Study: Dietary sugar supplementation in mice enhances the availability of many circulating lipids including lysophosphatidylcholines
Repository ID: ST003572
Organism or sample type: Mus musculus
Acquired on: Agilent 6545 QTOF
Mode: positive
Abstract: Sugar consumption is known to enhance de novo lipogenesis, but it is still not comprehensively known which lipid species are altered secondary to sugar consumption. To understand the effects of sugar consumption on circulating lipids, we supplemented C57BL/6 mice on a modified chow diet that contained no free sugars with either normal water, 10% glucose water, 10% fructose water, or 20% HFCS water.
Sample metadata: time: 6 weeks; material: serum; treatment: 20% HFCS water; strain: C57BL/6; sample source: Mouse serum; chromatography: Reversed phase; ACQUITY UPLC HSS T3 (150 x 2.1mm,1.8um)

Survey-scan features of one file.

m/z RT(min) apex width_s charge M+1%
864.5 7.46 3.5e2 10 - -
676.3 7.47 1.4e3 8 - -
640.3 7.47 9.8e2 7 - -
741.4 7.47 6.3e2 8 - -
861.5 7.48 4.5e2 7 - -
672.5 7.49 4.7e2 8 - -
484.3 7.50 3.6e2 4 - -
430.4 7.52 6.6e2 9 - -
628.5 7.53 6.1e2 3 - -
341.3 7.53 4.5e2 9 - -
420.3 7.54 5.6e2 6 - -
680.3 7.54 5.5e2 8 - -
550.4 7.55 2.4e3 7 1 30
504.3 7.55 9.3e2 7 - -
584.5 7.57 8.2e2 17 1 39
338.3 7.57 5.8e2 13 - -
376.3 7.57 5.8e2 13 - -
171.1 7.57 4.2e2 6 - -
623.4 7.57 4.1e2 5 - -
354.3 7.59 8.4e2 15 - -
622.4 7.60 9.7e2 11 - -
776.5 7.60 3.7e2 5 - -
283.3 7.61 1.8e3 20 - -
1144.7 7.61 4.3e2 85 - -
1122.7 7.62 4.6e2 49 - -
628.5 7.62 3.8e2 3 - -
265.3 7.62 3.5e2 5 - -
484.4 7.64 3.5e2 11 - -
431.4 7.64 4.5e2 6 - -
430.4 7.68 1.3e3 7 - -
748.8 7.68 7.8e2 4 - -
441.4 7.69 6.0e2 8 - -
540.4 7.69 8.9e2 8 1 35
257.3 7.71 6.0e2 17 - -
760.5 7.73 4.2e2 51 - -
572.4 7.73 3.8e2 20 - -
770.5 7.79 4.6e2 7 - -
756.4 7.83 8.8e2 7 1 36
540.4 7.85 8.3e2 6 1 39
412.9 7.88 4.7e2 117 - -
497.4 7.88 4.2e2 9 - -
283.3 7.89 1.6e3 7 - -
285.2 7.89 8.3e2 6 - -
473.4 7.89 4.5e2 4 - -
528.4 7.89 3.6e2 20 - -
748.8 7.91 7.6e2 13 - -
990.7 7.91 3.9e2 39 - -
440.4 7.92 5.9e2 4 - -
660.8 7.93 3.5e2 7 - -
283.3 7.97 1.7e3 3 - -
430.4 7.97 5.3e2 10 - -
748.8 7.98 7.6e2 18 - -
452.4 7.98 7.4e2 17 - -
457.4 8.00 3.7e2 3 - -
496.4 8.02 9.8e2 16 - -
348.3 8.03 5.9e2 7 - -
340.3 8.03 3.5e2 5 - -
821.6 8.03 4.0e2 5 - -
716.4 8.04 4.0e2 18 - -
800.1 8.07 5.1e2 7 - -
377.3 8.08 5.6e2 8 - -
212.2 8.08 4.9e2 5 - -
283.3 8.08 1.8e3 10 1 18
799.6 8.08 5.5e2 8 - -
228.2 8.08 4.1e2 6 - -
441.4 8.09 2.6e3 6 1 33
336.3 8.09 1.8e3 7 1 33
563.6 8.09 6.1e2 46 - -
376.3 8.10 1.6e3 8 - -
455.5 8.10 9.5e2 7 1 32
398.4 8.10 4.2e2 6 - -
257.3 8.12 3.9e2 6 - -
337.3 8.13 4.9e2 4 - -
777.5 8.16 9.3e2 6 - -
540.4 8.17 3.9e2 6 - -
778.0 8.18 8.2e2 6 - -
778.6 8.19 4.2e2 5 - -
473.4 8.19 3.5e2 3 - -
524.4 8.21 5.0e2 13 - -
408.4 8.21 4.1e2 12 - -
248.2 8.23 1.5e3 6 - -
756.0 8.23 1.1e3 6 - -
337.3 8.23 5.8e2 7 - -
509.7 8.23 4.2e2 4 - -
755.5 8.24 1.4e3 6 1 39
377.3 8.24 5.2e2 7 - -
626.4 8.24 3.7e2 5 - -
1012.7 8.25 3.5e2 15 - -
398.4 8.26 4.4e2 7 - -
640.4 8.26 3.7e2 4 - -
348.3 8.27 5.2e2 4 - -
364.4 8.27 3.7e2 6 - -
848.5 8.28 4.1e2 121 - -
716.4 8.29 3.6e2 8 - -
733.5 8.30 1.5e3 7 1 44
370.4 8.30 4.2e2 16 - -
748.8 8.31 7.5e2 40 - -
528.4 8.31 3.7e2 6 - -
496.4 8.32 5.3e2 6 - -
760.5 8.32 4.0e2 40 - -
734.0 8.32 1.4e3 6 - -
678.5 8.33 3.7e2 16 - -
270.3 8.34 9.1e2 6 - -
473.4 8.35 3.9e2 24 - -
711.5 8.39 2.2e3 6 1 37
712.0 8.39 1.7e3 6 - -
257.3 8.42 5.0e2 18 - -
452.4 8.45 6.5e2 7 - -
690.0 8.46 2.2e3 6 - -
563.6 8.46 7.7e2 16 - -
484.4 8.47 4.0e2 3 - -
691.0 8.50 4.7e2 4 - -
380.4 8.52 3.7e2 2 - -
792.8 8.53 8.3e2 48 - -
668.0 8.55 2.7e3 6 1 13
466.3 8.55 3.9e2 3 - -
836.8 8.56 3.9e2 42 - -
1122.7 8.59 3.7e2 21 - -
716.4 8.59 3.5e2 26 - -
646.0 8.61 2.3e3 7 - -
647.0 8.65 4.1e2 3 - -
624.0 8.69 2.7e3 7 - -
625.0 8.73 4.1e2 4 - -
490.4 8.73 4.0e2 8 - -
660.8 8.73 3.9e2 6 - -
664.5 8.73 3.8e2 7 - -
434.8 8.74 4.0e2 42 - -
1166.7 8.76 4.3e2 64 - -
601.9 8.80 2.5e3 7 1 13
326.3 8.81 9.6e2 6 - -
430.4 8.83 2.0e3 3 1 32
398.4 8.85 9.2e2 20 - -
276.3 8.85 5.8e2 14 - -
1122.7 8.85 4.3e2 19 - -
1012.7 8.85 3.9e2 26 - -
484.4 8.86 3.6e2 4 - -
248.2 8.86 2.2e3 7 - -
1140.8 8.86 5.7e2 8 1 76
487.4 8.90 1.2e3 8 - -
410.4 8.90 3.6e2 4 - -
226.2 8.91 4.2e2 8 - -
370.4 8.91 3.7e2 14 - -
408.3 8.92 2.6e3 7 1 32
488.5 8.92 4.9e2 6 - -
228.2 8.93 2.2e3 6 1 17
250.2 8.93 6.9e2 6 - -
193.2 8.93 6.2e2 8 - -
175.1 8.93 5.7e2 7 - -
726.8 8.93 3.9e2 38 - -
424.3 8.94 7.4e2 6 - -
211.2 8.94 6.0e2 9 - -
459.4 8.94 3.5e2 3 - -
221.2 8.95 3.7e2 4 - -
548.9 8.95 4.1e2 4 - -
557.9 8.97 2.3e3 6 - -
748.8 8.97 8.5e2 15 - -
458.4 8.97 5.7e2 6 - -
1097.8 8.97 5.0e2 4 - -
836.8 8.99 3.5e2 3 - -
1096.8 9.00 8.8e2 5 - -
219.2 9.01 3.6e2 5 - -
597.4 9.04 6.8e2 7 - -
535.9 9.07 2.5e3 6 - -
1052.8 9.08 1.0e3 6 1 60
536.4 9.10 7.3e2 7 - -
574.4 9.11 3.9e2 6 - -
529.4 9.11 3.7e2 4 - -
362.3 9.13 1.6e3 6 - -
526.4 9.13 5.5e2 6 - -
456.4 9.13 4.9e2 6 - -
257.3 9.14 4.5e2 9 - -
1144.7 9.14 3.8e2 49 - -
513.9 9.16 1.7e3 7 - -
504.9 9.16 4.7e2 5 - -
363.3 9.16 4.4e2 6 - -
236.9 9.16 3.5e2 21 - -
1008.7 9.17 1.3e3 6 1 66
748.8 9.21 7.7e2 5 - -
660.8 9.21 4.5e2 31 - -
716.4 9.23 4.4e2 11 - -
814.8 9.25 6.5e2 154 - -
491.4 9.25 2.2e3 3 1 26
491.9 9.26 1.3e3 6 - -
964.7 9.27 1.8e3 6 1 56
482.9 9.27 4.7e2 6 - -
760.5 9.28 4.3e2 33 - -
678.5 9.29 1.1e3 10 - -
716.4 9.29 5.6e2 7 - -
363.3 9.31 4.6e2 2 - -
660.6 9.31 4.5e2 35 - -
610.8 9.31 3.6e2 7 - -
679.5 9.33 3.9e2 11 - -
748.8 9.34 6.8e2 5 - -
469.4 9.38 1.6e3 6 - -
469.9 9.38 1.1e3 5 - -
792.8 9.38 6.5e2 8 - -
920.7 9.39 2.1e3 6 1 60
214.9 9.39 4.0e2 14 - -
528.4 9.39 3.6e2 12 - -
632.8 9.39 3.5e2 11 - -
